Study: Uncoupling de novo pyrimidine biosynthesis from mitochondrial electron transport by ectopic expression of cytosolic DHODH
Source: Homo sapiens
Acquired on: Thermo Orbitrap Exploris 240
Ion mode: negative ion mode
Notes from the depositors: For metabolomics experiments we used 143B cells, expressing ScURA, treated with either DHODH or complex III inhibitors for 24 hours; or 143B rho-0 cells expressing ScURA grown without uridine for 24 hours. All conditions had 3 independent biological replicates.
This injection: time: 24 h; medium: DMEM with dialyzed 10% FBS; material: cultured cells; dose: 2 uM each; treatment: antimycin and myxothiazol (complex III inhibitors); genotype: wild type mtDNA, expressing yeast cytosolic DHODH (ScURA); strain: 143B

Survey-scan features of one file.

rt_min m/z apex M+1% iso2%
6.07 325.185 1.7e5 - -
6.08 268.801 2.4e5 - -
6.08 361.974 2.1e5 - -
6.08 152.884 2.0e5 - -
6.08 210.842 1.4e5 - -
6.10 196.065 3.3e5 - -
6.10 304.016 3.1e5 - -
6.10 363.971 2.0e5 - -
6.10 288.909 1.8e5 - -
6.10 232.925 1.8e5 - -
6.10 144.866 1.7e5 - -
6.10 242.103 1.6e5 - -
6.10 266.804 1.2e5 - -
6.11 174.947 6.0e5 - -
6.11 292.005 1.7e5 - -
6.11 270.798 1.5e5 - -
6.11 74.025 1.5e5 - -
6.11 311.169 1.4e5 - -
6.11 339.199 1.1e5 - -
6.11 63.809 9.5e4 - -
6.13 134.943 4.3e5 - -
6.13 187.109 2.9e5 - -
6.13 224.166 1.9e5 - -
6.13 119.947 1.6e5 - -
6.13 118.051 1.4e5 - -
6.13 114.020 1.1e5 - -
6.14 132.946 1.1e6 - -
6.14 188.093 5.1e5 - -
6.14 306.077 3.8e5 - -
6.14 145.062 2.0e5 - -
6.14 150.887 2.0e5 - -
6.14 379.082 1.2e5 - -
6.16 99.009 1.1e5 - -
6.18 166.835 4.1e5 - -
6.18 246.109 2.7e5 - -
6.18 306.013 2.4e5 - -
6.18 121.029 9.7e4 - -
6.18 346.890 9.4e4 - -
6.19 217.030 1.1e6 - -
6.19 169.098 6.0e5 - -
6.19 573.115 3.2e5 33 -
6.19 285.271 2.7e5 - -
6.19 187.098 2.4e5 - -
6.21 376.118 4.0e5 - -
6.21 259.130 2.7e5 - -
6.21 205.075 9.4e4 - -
6.21 507.071 9.1e4 - -
6.22 226.864 3.0e5 - -
6.22 198.954 1.4e5 - -
6.24 248.054 1.1e6 - -
6.24 255.224 1.6e5 - -
6.25 196.065 5.6e5 - -
6.25 78.959 3.8e5 - -
6.25 451.109 2.0e5 - -
6.25 441.080 1.9e5 - -
6.25 222.044 1.7e5 - -
6.25 173.082 7.1e4 - -
6.27 129.056 4.5e5 - -
6.28 238.025 7.6e5 16 -
6.28 383.122 2.8e5 - -
6.28 377.085 2.7e5 - -
6.28 297.981 2.3e5 - -
6.28 355.939 1.5e5 - -
6.30 196.065 6.5e5 - -
6.30 449.112 3.2e5 - -
6.30 119.050 2.5e5 - -
6.30 319.006 1.6e5 - -
6.30 253.999 1.4e5 - -
6.30 143.108 1.3e5 - -
6.30 135.069 1.3e5 - -
6.30 161.046 1.2e5 - -
6.32 455.097 6.8e5 21 -
6.32 283.030 2.3e5 - -
6.32 76.970 1.2e5 - -
6.32 131.046 7.4e4 - -
6.33 245.114 2.5e5 - -
6.33 71.014 1.5e5 - -
6.33 119.035 8.2e4 - -
6.35 218.040 6.9e5 - -
6.35 179.056 4.8e5 - -
6.35 218.033 4.1e5 - -
6.35 240.022 3.3e5 - -
6.35 281.161 1.2e5 - -
6.36 247.061 3.5e5 - -
6.36 295.984 2.7e5 - -
6.36 784.149 2.1e5 - -
6.36 249.057 1.7e5 - -
6.36 60.969 8.1e4 - -
6.38 184.961 1.3e5 - -
6.38 108.902 9.6e4 - -
6.41 218.103 1.2e6 - -
6.41 136.892 1.2e6 - -
6.41 210.932 8.2e5 - -
6.41 128.035 6.9e5 - -
6.41 286.912 5.7e5 - -
6.41 200.806 5.0e5 - -
6.41 167.834 4.2e5 - -
6.41 78.959 3.6e5 - -
6.41 168.832 2.5e5 - -
6.41 359.124 2.3e5 - -
